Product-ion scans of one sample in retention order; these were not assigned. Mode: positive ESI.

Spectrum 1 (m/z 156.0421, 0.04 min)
large | 72.9378 90.9481 113.9640 131.9743 156.0421
small | 55.9352 60.9915 66.0876 73.9382 74.0971 74.9382 99.9257 108.9586 114.9660 115.9645 123.9674 129.0270 130.0632 132.9762 133.9747

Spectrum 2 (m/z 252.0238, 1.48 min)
large | 252.0243
small | 70.0656 84.0811 86.0970 116.0965 233.0911

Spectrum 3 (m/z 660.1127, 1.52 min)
large | 264.0175 282.0280 453.0605
small | 82.0747 84.9701 119.9536 238.0375 246.0080 256.0501 265.0219 283.0315 454.0621 455.0979 471.0704 540.6328

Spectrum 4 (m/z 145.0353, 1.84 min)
large | 122.0193
small | 56.9657 84.9602 86.0969 97.0079 102.9706 104.0086 116.0494 118.0652 120.9813 121.9665 140.0297 141.9319 145.0356

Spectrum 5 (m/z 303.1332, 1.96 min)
large | 70.0658 86.0968 110.0718 195.0914 285.1233 303.1366
small | 71.0686 72.0814 82.0648 84.0813 98.0970 100.0757 116.0702 117.1462 120.0805 144.1019 159.0382 161.0046 170.0617 196.0952 207.0910

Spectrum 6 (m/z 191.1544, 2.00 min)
large | 146.0600 191.1542
small | 84.0813 120.9530 146.0964 162.0538 163.0581 167.9771

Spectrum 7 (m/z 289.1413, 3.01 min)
large | 289.1403
small | 70.0658 84.0814 86.0971 115.8378 120.0809 130.0869 144.1021 158.0603 160.0753 179.9981 243.1485 253.8670 271.1308

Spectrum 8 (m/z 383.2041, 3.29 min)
large | 84.0814 383.2010
small | 70.0659 72.0813 86.0970 96.0813 110.0717 116.0708 295.0950

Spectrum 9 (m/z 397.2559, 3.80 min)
large | 397.2573
small | 58.9604 70.0658 73.9837 84.0813 95.0859 145.1020 366.2603 379.2404 379.2917

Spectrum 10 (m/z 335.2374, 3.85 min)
large | 335.2368
small | 57.9302 70.0657 75.8721 96.9340 119.0860 157.1015 209.1324 211.1476 253.1593 265.1591 279.1750 291.0966 317.2245

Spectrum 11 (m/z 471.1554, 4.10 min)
large | 471.1565
small | 68.9081 86.0970 105.0701 120.0808 171.8349 209.1449 235.0840 341.0934 393.2047

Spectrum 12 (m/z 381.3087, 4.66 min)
large | 381.3074
small | 58.0492 70.0658 72.0813 95.0857 109.1017 121.1012 131.0865 147.1174 157.1008 224.1044 229.1958 244.8230 268.0958 283.3175 293.1412 363.2963 364.2849

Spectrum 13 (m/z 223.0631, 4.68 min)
large | 223.0633
small | 56.9655 58.0708 71.9316 81.0703 95.0857 119.0497 150.1533 163.1492 181.1013 207.0303 208.1247 214.1111 215.1191

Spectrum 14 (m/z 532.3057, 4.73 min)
large | 532.3041
small | 78.5900 120.5975 206.6263 293.4182 484.8575

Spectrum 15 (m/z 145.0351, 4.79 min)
large | 122.0194
small | 62.9297 78.9977 84.9602 97.0080 102.9708 104.0090 117.0700 120.9806 121.9663 123.0229 140.0296 145.0355

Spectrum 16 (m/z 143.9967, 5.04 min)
large | 84.9602 122.0194
small | 56.9656 71.9835 78.9977 79.0185 88.0237 97.0082 97.0290 100.1126 102.9706 104.0086 116.0024 116.9724 120.0236 120.9652 120.9811 121.9664 128.0625 129.0710 134.0124 143.9973

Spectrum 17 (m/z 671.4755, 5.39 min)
large | 355.2152 373.2258
small | 63.9246 107.0520 131.8490 242.7962 262.3111 273.1371 317.0133 319.1934 337.2039 356.2161 374.2314 391.2375 394.4829 396.2408 671.4852

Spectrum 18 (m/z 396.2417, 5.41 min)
large | 337.2046 355.2148 373.2255
small | 72.0503 268.9013 319.1937 356.2182 374.2291

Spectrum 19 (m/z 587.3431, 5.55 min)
large | 333.1808
small | 58.0659 86.0967 154.1316 158.1173 264.9230 287.1750 334.1838 531.6157

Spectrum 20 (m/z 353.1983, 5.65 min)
large | 335.1890 353.1996
small | 241.1124 255.1254 336.1936

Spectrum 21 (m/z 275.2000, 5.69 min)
large | 88.0762 133.1013 147.1169 275.2003
small | 70.0659 95.0858 99.0445 105.0702 106.0866 107.0859 119.0863 135.1167 159.1177 161.1321 175.1473 179.1052 202.0322 215.1803 231.1319 239.1797 256.2639 257.1896

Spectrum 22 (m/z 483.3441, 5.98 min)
large | 483.3458
small | 104.1075 184.0734 270.8866

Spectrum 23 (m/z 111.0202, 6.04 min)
large | 70.9423 87.0046 88.0047 96.0098 97.0099
small | 55.0550 56.9656 69.0705 70.0658 72.9376 77.9993 83.0609 88.9529 89.0025 90.9479 93.0696 98.0078 105.0037 106.0154

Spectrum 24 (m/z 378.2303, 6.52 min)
large | 319.1943 337.2046 355.2151
small | 80.9485 95.0862 153.8347 163.0762 243.0901 261.1016 338.2065 343.2219 356.2184 373.2234 378.2307

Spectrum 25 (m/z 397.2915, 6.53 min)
large | 397.2918
small | 50.0590 59.9779 66.0483 176.9852 300.1726 337.2048 355.2156 356.1791 356.2202

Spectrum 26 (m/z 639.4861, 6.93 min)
large | 321.2094 339.2202 357.2309
small | 322.2134 340.2231 358.2346 362.2361 375.2418 380.2469 639.4874

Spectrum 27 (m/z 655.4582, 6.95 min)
large | 337.1820 355.1927
small | 53.0104 70.0093 172.1463 333.1534 335.1657 336.1787 338.1859 353.1765 354.1962 356.1956 373.2035 378.2090

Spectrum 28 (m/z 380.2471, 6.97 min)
large | 321.2098 339.2201 357.2313
small | 56.9657 80.9484 91.9572 105.0520 110.0192 200.9853 340.2247 358.2325 362.2356 375.2411 380.2465

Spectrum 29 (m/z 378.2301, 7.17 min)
large | 337.2049 355.2149
small | 107.1069 356.2189 373.2255 378.2299

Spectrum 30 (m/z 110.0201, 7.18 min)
large | 87.0046
small | 55.0550 67.0549 67.9357 68.9357 68.9433 69.0706 72.9378 77.9993 81.0704 86.0068 88.0047 90.9482 93.0453 96.0097 97.0100 106.0153

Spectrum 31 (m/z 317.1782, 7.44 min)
large | 317.1775
small | 56.9656 66.9420 85.9290 294.7329

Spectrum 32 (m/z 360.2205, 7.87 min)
large | 319.1945 337.2048
small | 82.9612 92.1214 235.7489 237.0657 338.2069 360.2223

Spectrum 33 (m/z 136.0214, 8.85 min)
large | 136.0215
small | 55.0466 67.0200 95.0609 107.0858 109.0763

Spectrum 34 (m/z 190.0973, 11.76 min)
large | 107.0606 148.0870 172.0869 190.0961
small | 149.0238 149.0709 149.0821

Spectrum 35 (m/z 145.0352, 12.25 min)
large | 122.0195
small | 62.9298 78.9976 84.9603 97.0081 102.9707 103.9561 104.0089 120.9811 121.9664 123.0230 140.0297 145.0353

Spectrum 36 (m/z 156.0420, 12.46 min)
large | 72.9378 90.9482 113.9640 131.9743 156.0421
small | 73.9382 74.0972 74.9380 91.9487 96.9380 102.9480 108.9585 114.9486 114.9667 115.9645 127.9803 130.0632 132.9593 132.9759 133.9743 144.9660 149.9843

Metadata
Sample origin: Rattus norvegicus
Acquired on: Q Exactive
Time: time point 1
Extract: methanol-water methanol-water (1:1)
Method: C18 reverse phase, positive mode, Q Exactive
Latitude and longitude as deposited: 42.06 N, 87.67 W
Material: feces
Treatment: control diet
Strain: Sprague Dawley
Data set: ONR Primary - Stool and Plasma
MassIVE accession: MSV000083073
